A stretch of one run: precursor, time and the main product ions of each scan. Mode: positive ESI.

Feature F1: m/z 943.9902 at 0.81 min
above 30% of base peak: m/z 943.9937
5-30%: m/z 677.7170 / 565.8223 / 565.9644 / 809.0085 / 507.4844 / 759.6006 / 880.9542 / 463.2317 / 929.8652 / 338.2227
below 5%: m/z 272.7245

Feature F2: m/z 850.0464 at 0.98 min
above 30% of base peak: m/z 807.9988 / 850.0425
5-30%: m/z 411.9668 / 246.9391 / 319.9408 / 320.9211 / 277.8889 / 292.9299 / 258.7659 / 403.9343 / 673.0330 / 693.9820 / 389.9370 / 655.9591 / 808.9874 / 273.9557 / 715.5797 / 675.9957 / 811.0090 / 245.9393 / 563.9737 / 695.9993

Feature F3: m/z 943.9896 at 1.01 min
above 30% of base peak: m/z 943.9994
5-30%: m/z 502.7667 / 551.0640 / 487.0045 / 796.7689 / 802.6597 / 748.0035
below 5%: m/z 872.8570

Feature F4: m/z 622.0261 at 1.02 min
above 30% of base peak: m/z 622.0234
5-30%: m/z 214.9948 / 269.9361 / 331.9547 / 249.9368 / 238.9834 / 329.9418 / 457.9774 / 330.9229 / 373.9572 / 525.9578 / 274.9224 / 289.9415 / 349.9584 / 410.9650 / 471.9517 / 510.7420 / 557.9529 / 229.9908 / 347.9124 / 311.2591 / 541.0032

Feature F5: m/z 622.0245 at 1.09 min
above 30% of base peak: m/z 622.0257
5-30%: m/z 206.9679 / 349.9619 / 387.0556 / 604.7644 / 288.9249 / 475.9926 / 248.9176 / 477.0050 / 405.8535 / 254.9231 / 287.9475 / 268.9193 / 355.0544 / 539.9980 / 207.9805 / 426.7781 / 481.0062 / 331.9559 / 310.0233 / 457.9315 / 289.8735

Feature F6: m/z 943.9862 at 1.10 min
above 30% of base peak: m/z 943.9854 / 451.4937
5-30%: m/z 660.6134 / 695.6049 / 608.9491 / 908.2090 / 249.0370 / 296.1561 / 723.7209 / 389.0327 / 570.0598 / 845.9262
below 5%: m/z 193.9238 / 274.0841

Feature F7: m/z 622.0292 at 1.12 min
above 30% of base peak: m/z 622.0251
5-30%: m/z 250.9862 / 531.2689 / 558.0280 / 435.9646 / 539.9937 / 274.9323 / 394.9551 / 316.9449 / 465.2825 / 288.9589 / 475.3409 / 309.9569 / 376.9631 / 413.9821 / 497.0050
below 5%: m/z 230.8129

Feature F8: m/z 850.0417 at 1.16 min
above 30% of base peak: m/z 807.9974 / 850.0521
5-30%: m/z 309.1162 / 320.9213 / 809.0015 / 334.8581 / 808.0629 / 245.9322 / 254.9774 / 431.9433 / 655.9390 / 321.9353 / 339.9390 / 391.9295 / 807.9371 / 649.8328 / 421.9950 / 451.9514 / 543.9512 / 388.9664 / 790.9898 / 411.9346

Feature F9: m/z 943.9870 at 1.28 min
above 30% of base peak: m/z 943.9874
5-30%: m/z 481.0239 / 451.4897 / 580.7271 / 675.8256 / 808.2379 / 525.9074 / 677.6544 / 772.5699 / 678.5931 / 729.9493 / 209.1137 / 519.8645 / 721.7939 / 942.1354
below 5%: m/z 525.7339

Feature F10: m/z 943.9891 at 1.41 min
above 30% of base peak: m/z 943.9919
5-30%: m/z 902.0447 / 669.9988 / 336.2041 / 334.0713
below 5%: m/z 717.0083

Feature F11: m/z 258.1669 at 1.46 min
above 30% of base peak: m/z 258.1701 / 129.0574
5-30%: m/z 181.0779 / 223.1117 / 241.1773 / 241.1432 / 235.0406 / 124.1237 / 155.1061 / 200.1970

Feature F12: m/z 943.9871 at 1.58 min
above 30% of base peak: m/z 943.9890
5-30%: m/z 730.6645 / 850.0898 / 726.6273 / 530.8096 / 789.9864 / 344.8432 / 556.8145 / 870.9979 / 906.4211 / 405.0353

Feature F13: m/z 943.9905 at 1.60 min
above 30% of base peak: m/z 943.9914
5-30%: m/z 618.3958 / 319.9973 / 827.8932 / 698.8276 / 900.6141 / 803.7759 / 619.0200 / 301.1668 / 516.6992 / 498.8574 / 245.0241 / 507.0528

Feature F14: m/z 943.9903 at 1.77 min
above 30% of base peak: m/z 943.9946
5-30%: m/z 342.3781 / 837.7288 / 676.9039 / 681.5648 / 386.9662 / 525.7438 / 636.9725 / 693.7325 / 290.9499 / 657.9762 / 690.8243 / 395.1655 / 699.2509 / 642.0792

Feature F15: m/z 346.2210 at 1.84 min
above 30% of base peak: m/z 346.2236
5-30%: m/z 102.0906 / 184.1526 / 300.0763 / 272.2314 / 329.0852 / 267.1557 / 123.1163 / 233.0726 / 277.9289 / 128.0933 / 217.0496 / 261.0101 / 164.0742 / 293.1789
below 5%: m/z 84.9830

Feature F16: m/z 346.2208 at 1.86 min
above 30% of base peak: m/z 346.2211
5-30%: m/z 102.0917 / 123.1208 / 233.9858 / 113.0685 / 151.0972 / 288.1474 / 254.0118 / 326.2016
below 5%: m/z 170.1107 / 104.0973 / 319.1220 / 183.0329 / 317.2042 / 167.0801 / 84.0786

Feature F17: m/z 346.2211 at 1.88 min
above 30% of base peak: m/z 346.2227 / 102.0919
5-30%: m/z 267.1623 / 193.0294 / 329.1395 / 211.1086 / 128.1136 / 164.0768 / 181.8654

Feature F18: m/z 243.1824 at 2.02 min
above 30% of base peak: m/z 243.1836 / 102.0919 / 123.1167
5-30%: m/z 128.1073 / 103.0946 / 184.1696 / 81.0728 / 124.1247 / 95.0856
below 5%: m/z 102.0613 / 135.1758 / 167.1032 / 84.0804 / 123.1606

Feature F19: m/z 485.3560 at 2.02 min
above 30% of base peak: m/z 485.3579
5-30%: m/z 102.0919 / 302.1949 / 368.9755 / 449.2714 / 222.8889 / 289.9554 / 128.1046
below 5%: m/z 123.1298 / 428.9744 / 184.1677 / 233.1852 / 287.0193 / 425.0197 / 204.0591 / 337.1104 / 286.1091 / 302.2468

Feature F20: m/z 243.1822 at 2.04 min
above 30% of base peak: m/z 243.1843 / 102.0921
5-30%: m/z 123.1172 / 184.1698
below 5%: m/z 124.1174 / 171.1407 / 101.0258 / 123.0347 / 219.0022

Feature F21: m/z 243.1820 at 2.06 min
above 30% of base peak: m/z 243.1830 / 102.0936
5-30%: m/z 123.1201 / 225.1120 / 103.0857 / 102.0764 / 184.1659 / 109.0661 / 196.1320

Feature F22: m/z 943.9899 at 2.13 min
above 30% of base peak: m/z 943.9946
5-30%: m/z 846.1238 / 626.0469 / 799.1654 / 414.0916 / 195.0821 / 545.9475 / 577.2147 / 839.8387 / 574.7485 / 889.6940 / 522.7337
below 5%: m/z 942.2395

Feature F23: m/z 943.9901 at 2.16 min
above 30% of base peak: m/z 943.9951
5-30%: m/z 836.3744 / 577.8517 / 355.8810 / 582.8556 / 812.8369 / 612.9026 / 621.0000 / 857.4232 / 890.6989 / 351.7866 / 522.8298 / 881.4630
below 5%: m/z 854.8185

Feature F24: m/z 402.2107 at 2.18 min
above 30% of base peak: m/z 402.2110 / 202.1093
5-30%: m/z 207.0970 / 359.1755 / 203.1135 / 123.1160 / 145.0536 / 152.0631 / 225.8359 / 346.0391 / 228.1221 / 124.1216 / 284.1853 / 368.2296 / 357.1102 / 335.8535 / 337.6735
below 5%: m/z 336.7812

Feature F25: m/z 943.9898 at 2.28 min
above 30% of base peak: m/z 943.9948
5-30%: m/z 689.2957 / 671.9948 / 507.5200 / 632.1105 / 439.2557 / 856.8451 / 616.8030 / 564.9695 / 501.1336 / 779.7826 / 901.9426 / 930.1259 / 599.0580 / 763.9755 / 530.9982 / 920.6268 / 932.4839 / 495.7760 / 870.7576 / 612.6456

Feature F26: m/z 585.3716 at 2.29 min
above 30% of base peak: m/z 585.3800 / 385.2651
5-30%: m/z 102.0902 / 202.1062 / 453.0486 / 343.2184 / 123.1319 / 228.7603 / 420.9607 / 284.1838 / 412.2540 / 302.1947 / 560.5292 / 347.0587 / 467.3412 / 482.9524 / 203.1128 / 329.2406 / 386.2767 / 503.8839 / 390.0355 / 403.2144

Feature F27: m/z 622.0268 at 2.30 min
above 30% of base peak: m/z 622.0347 / 202.1079
5-30%: m/z 405.0079 / 382.4155 / 291.9118 / 267.1199 / 455.9866 / 571.0404 / 330.9737 / 427.9973 / 540.0080 / 475.9884 / 246.9204 / 247.9323 / 245.9044 / 270.9219 / 375.0712 / 228.9109 / 168.9722 / 585.3679 / 586.4092 / 585.2040

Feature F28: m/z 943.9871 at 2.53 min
above 30% of base peak: m/z 943.9950
5-30%: m/z 557.0551 / 744.8320 / 321.8996 / 627.2137 / 902.0809 / 757.6755 / 776.7443 / 326.2842 / 415.9500 / 667.7842 / 696.8721 / 672.3103 / 267.1622 / 915.7095 / 492.8674 / 709.8594 / 330.6550 / 848.9071 / 335.0148 / 644.9128 / 441.1656

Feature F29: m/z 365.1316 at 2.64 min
above 30% of base peak: m/z 365.1339 / 101.0938 / 246.1855
5-30%: m/z 318.9406 / 338.8676

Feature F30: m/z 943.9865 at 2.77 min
above 30% of base peak: m/z 943.9887
5-30%: m/z 80.9473 / 940.9690 / 681.1639 / 781.9480 / 724.8581 / 818.6782 / 575.1118 / 862.7845 / 866.6730 / 373.1222 / 337.0994 / 679.1644 / 812.4506 / 283.0519 / 578.0958 / 929.5254 / 659.9746 / 813.0638 / 633.9048 / 715.6440 / 424.4697

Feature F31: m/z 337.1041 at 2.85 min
above 30% of base peak: m/z 337.1046
5-30%: m/z 335.2186 / 121.9611 / 290.9426 / 142.9362 / 115.9580 / 190.1459 / 247.1362

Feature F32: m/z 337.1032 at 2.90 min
above 30% of base peak: m/z 337.1061
5-30%: m/z 301.3055 / 317.0371 / 195.1071 / 335.1897 / 328.9225 / 290.9359 / 239.0881 / 295.0469

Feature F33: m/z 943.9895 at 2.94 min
above 30% of base peak: m/z 943.9952
5-30%: m/z 802.1911 / 881.9705 / 728.6100 / 414.9064 / 744.8748 / 566.9308 / 897.7726 / 738.9730 / 766.0519 / 940.8642 / 646.8557 / 856.6934 / 922.0139 / 572.8021 / 321.0851
below 5%: m/z 611.7192

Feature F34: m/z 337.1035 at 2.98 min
above 30% of base peak: m/z 337.1022
5-30%: m/z 329.3954 / 223.0490 / 275.0839 / 87.0422 / 277.1687 / 281.8365 / 95.0322

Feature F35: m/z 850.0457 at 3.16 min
above 30% of base peak: m/z 808.0078 / 675.9871 / 564.0095 / 298.8081 / 655.9340
5-30%: m/z 241.8739 / 271.9303 / 523.9231 / 297.0791 / 441.9816 / 809.0483 / 586.9637 / 523.9550 / 792.5309 / 808.8897 / 808.9979 / 288.0087 / 695.0228 / 329.9637 / 451.9597 / 565.9645 / 570.6075

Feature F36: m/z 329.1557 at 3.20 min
above 30% of base peak: m/z 329.1584
5-30%: m/z 149.0609 / 312.0713 / 247.0894 / 113.0493 / 157.1017 / 306.9945 / 240.9857 / 202.1064 / 327.1984 / 261.0037 / 265.1251 / 219.0640 / 294.0353 / 267.1491
below 5%: m/z 268.0026

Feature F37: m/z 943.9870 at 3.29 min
above 30% of base peak: m/z 943.9940
5-30%: m/z 450.5040 / 223.0997 / 449.0469 / 763.9749 / 889.9605 / 713.3646 / 743.1307 / 237.0139 / 396.9560 / 338.0978 / 647.3873 / 648.8322 / 566.8073 / 899.9335 / 689.1436 / 470.3174 / 690.7548 / 738.8751 / 742.8972 / 744.8037 / 929.9794

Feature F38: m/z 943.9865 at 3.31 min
above 30% of base peak: m/z 943.9946
5-30%: m/z 263.0891 / 531.5715 / 754.8265 / 922.0285 / 296.1834 / 611.3396 / 803.0934 / 841.9919 / 662.6930 / 688.0827 / 549.1157 / 813.7384
below 5%: m/z 515.8669 / 516.9984 / 722.7031 / 771.0700 / 812.5231 / 607.0240 / 790.9438 / 852.9839 / 261.2318

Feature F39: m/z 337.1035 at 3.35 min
above 30% of base peak: m/z 337.1024
5-30%: m/z 160.0431 / 205.0813 / 319.1076

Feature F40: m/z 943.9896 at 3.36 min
above 30% of base peak: m/z 943.9908
5-30%: m/z 822.6651 / 474.0998 / 754.3729 / 686.6577 / 941.4629 / 440.1033 / 646.9366 / 728.9863 / 825.3977 / 139.0511 / 764.9334 / 897.1998 / 922.0230 / 449.9633 / 715.9417 / 526.3687 / 647.0582 / 822.2825 / 550.6431
below 5%: m/z 904.6298 / 899.0500

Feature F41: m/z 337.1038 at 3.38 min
above 30% of base peak: m/z 337.1028
5-30%: m/z 97.0993 / 102.0612 / 180.1130 / 237.1336 / 151.0995 / 195.1488 / 219.1287 / 320.9995 / 221.0757 / 233.0724 / 290.9019 / 293.1071 / 329.9706 / 198.9310 / 202.1035 / 319.0223 / 289.1417 / 335.1275
below 5%: m/z 334.6683

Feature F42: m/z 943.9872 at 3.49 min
above 30% of base peak: m/z 943.9937
5-30%: m/z 941.9886 / 838.7884 / 337.1101 / 840.7910 / 426.7372 / 941.0232 / 652.7139 / 675.8411 / 602.9882 / 940.9682 / 901.1652 / 430.7080 / 512.8819 / 941.4875 / 798.9400 / 885.7243 / 922.4949 / 320.9032 / 688.9977 / 739.9208 / 942.2943

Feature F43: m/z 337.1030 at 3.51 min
above 30% of base peak: m/z 337.1068
5-30%: m/z 322.0174 / 205.8809 / 277.1161 / 140.1430 / 257.0645 / 335.3538

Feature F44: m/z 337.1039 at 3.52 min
above 30% of base peak: m/z 337.1050
5-30%: m/z 197.0508 / 291.0855 / 115.1211 / 266.8660 / 297.2437 / 297.9721 / 303.0607 / 195.1211 / 322.1853 / 335.2298 / 318.1765 / 335.3902
below 5%: m/z 178.1035 / 309.7537

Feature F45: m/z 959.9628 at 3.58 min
above 30% of base peak: m/z 959.9635
5-30%: m/z 318.9757 / 713.3694 / 808.4067 / 429.1260 / 601.9512 / 741.3723 / 271.9057 / 566.7690 / 584.9908 / 957.9809 / 535.8361 / 648.7607 / 867.8441 / 265.1603 / 637.1466 / 677.9854 / 337.0255 / 957.5640 / 415.9938 / 747.7573 / 732.4416

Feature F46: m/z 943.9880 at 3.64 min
above 30% of base peak: m/z 943.9906
5-30%: m/z 156.1393 / 781.9068 / 405.2192 / 365.2046 / 614.9633 / 291.9688 / 792.9828 / 581.1674 / 730.7228 / 421.6871 / 469.1470 / 544.8627 / 352.1180 / 265.9487 / 926.9684 / 920.2625
below 5%: m/z 262.3206 / 571.7910

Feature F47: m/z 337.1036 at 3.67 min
above 30% of base peak: m/z 337.1050
5-30%: m/z 132.9871 / 117.0951 / 306.9696 / 263.0115 / 281.9401 / 309.8970 / 290.9424 / 335.1816 / 224.9207 / 221.0815 / 263.9554 / 258.8970
below 5%: m/z 248.2235

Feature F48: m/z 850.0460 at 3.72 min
above 30% of base peak: m/z 808.0022 / 675.9669 / 809.0055
5-30%: m/z 808.9959 / 447.7397 / 523.9490 / 161.0221 / 433.0171 / 216.9350 / 655.9849 / 697.8125 / 369.9471 / 681.0746 / 706.3344 / 412.9371 / 407.0539 / 720.8842 / 788.1852 / 301.0011 / 345.9424 / 676.0220 / 809.9628

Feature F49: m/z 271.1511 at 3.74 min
above 30% of base peak: m/z 271.1494
5-30%: m/z 233.0723 / 141.0922 / 250.0215 / 236.9464 / 222.9539

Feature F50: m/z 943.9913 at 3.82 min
above 30% of base peak: m/z 943.9874
5-30%: m/z 835.3831 / 572.7687 / 266.1604 / 408.4777 / 578.3922 / 905.0013 / 570.9590 / 710.8673 / 789.9702 / 600.6871 / 616.6992 / 680.7580 / 265.1444 / 846.7550 / 890.5790 / 711.7118 / 350.4092 / 391.7794 / 441.9896 / 639.2906 / 702.1017

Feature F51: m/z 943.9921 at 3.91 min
above 30% of base peak: m/z 943.9911
5-30%: m/z 442.4831 / 458.4084 / 545.9465 / 129.0505 / 230.0447 / 624.3676 / 229.9209 / 320.8991 / 726.3422 / 845.7225 / 638.9976 / 787.8267 / 287.1131 / 705.7198 / 733.9351 / 777.3586 / 815.9604 / 626.8233 / 697.9223 / 928.9161 / 806.7256

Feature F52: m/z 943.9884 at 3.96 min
above 30% of base peak: m/z 943.9887
5-30%: m/z 238.9558 / 237.9225 / 511.4264 / 787.3923 / 902.4394 / 553.7648 / 418.8222 / 360.8419 / 379.2053 / 780.9178 / 360.9365 / 528.9445 / 586.8140 / 793.7981 / 940.4189 / 789.9929 / 936.1853 / 894.6611 / 924.2623 / 934.4556
below 5%: m/z 168.0622

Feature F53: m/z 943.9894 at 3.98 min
above 30% of base peak: m/z 943.9936
5-30%: m/z 447.6893 / 800.7704 / 450.4155 / 537.7885 / 884.5156 / 322.9220 / 337.1137 / 223.0909 / 373.8146 / 420.3109 / 616.1207 / 554.0035 / 681.9016 / 745.1357 / 848.8193 / 454.4311 / 428.2483 / 837.1050 / 702.8934
below 5%: m/z 782.0197 / 829.6199

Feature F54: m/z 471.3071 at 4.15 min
above 30% of base peak: m/z 471.3074 / 305.8371 / 102.0926
5-30%: m/z 365.1293 / 348.0090 / 103.0979 / 461.9979 / 469.2775 / 302.9151 / 420.4540 / 455.2085 / 140.9741 / 284.8740 / 311.1959 / 327.2560 / 302.1877 / 223.0999 / 278.1546

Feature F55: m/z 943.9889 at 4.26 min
above 30% of base peak: m/z 943.9896
5-30%: m/z 279.0252 / 678.3281 / 776.8541 / 430.2408 / 530.7042 / 767.4357 / 237.1366 / 538.8185 / 506.7976 / 713.9977 / 606.7297 / 830.8244 / 550.7877 / 933.7973 / 702.7029 / 748.8964 / 782.8882
below 5%: m/z 615.7101 / 784.6445

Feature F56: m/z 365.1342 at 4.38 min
above 30% of base peak: m/z 117.0909 / 291.1465 / 302.8804 / 282.0107 / 233.0816 / 314.0443 / 342.0754

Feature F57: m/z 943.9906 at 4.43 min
above 30% of base peak: m/z 943.9959
5-30%: m/z 566.8552 / 395.1966 / 168.1009 / 167.0593 / 860.7788 / 940.9832 / 193.0790 / 231.0612 / 430.1380 / 860.6094 / 769.6613 / 776.2222 / 941.1761 / 448.4229 / 574.7820 / 373.8802 / 688.9090 / 515.1531 / 556.9138 / 596.3365 / 907.2136

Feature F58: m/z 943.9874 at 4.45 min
above 30% of base peak: m/z 943.9894
5-30%: m/z 420.9931 / 900.9740 / 368.9828 / 452.8575 / 733.2728 / 941.6159 / 626.7446 / 170.9895 / 592.3117 / 694.1248 / 774.7025 / 535.5971 / 684.0043 / 702.3498 / 768.9431 / 840.5312 / 767.1163 / 911.1105 / 677.9707
below 5%: m/z 426.0792

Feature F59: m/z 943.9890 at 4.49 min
above 30% of base peak: m/z 943.9974
5-30%: m/z 356.8316 / 532.7938 / 195.0764 / 597.5721 / 853.3682 / 940.5831 / 940.9618 / 337.1173 / 715.3821 / 719.0248 / 889.4084 / 271.1512 / 887.8945 / 251.1313 / 292.8922 / 318.8871 / 741.5899 / 774.4473
below 5%: m/z 261.1064 / 399.9773 / 770.9818

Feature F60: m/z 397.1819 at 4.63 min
above 30% of base peak: m/z 397.1832
5-30%: m/z 225.0700 / 360.4290 / 228.9737 / 296.2928 / 209.0730 / 343.2324 / 395.3028

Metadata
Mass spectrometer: maXis
Study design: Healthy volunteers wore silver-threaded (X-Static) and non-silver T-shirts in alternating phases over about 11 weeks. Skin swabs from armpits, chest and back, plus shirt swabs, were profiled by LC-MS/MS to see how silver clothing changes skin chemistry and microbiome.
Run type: blank
Method: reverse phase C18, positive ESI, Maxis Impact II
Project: Lululemon clothes study
Tags: clothes, beauty
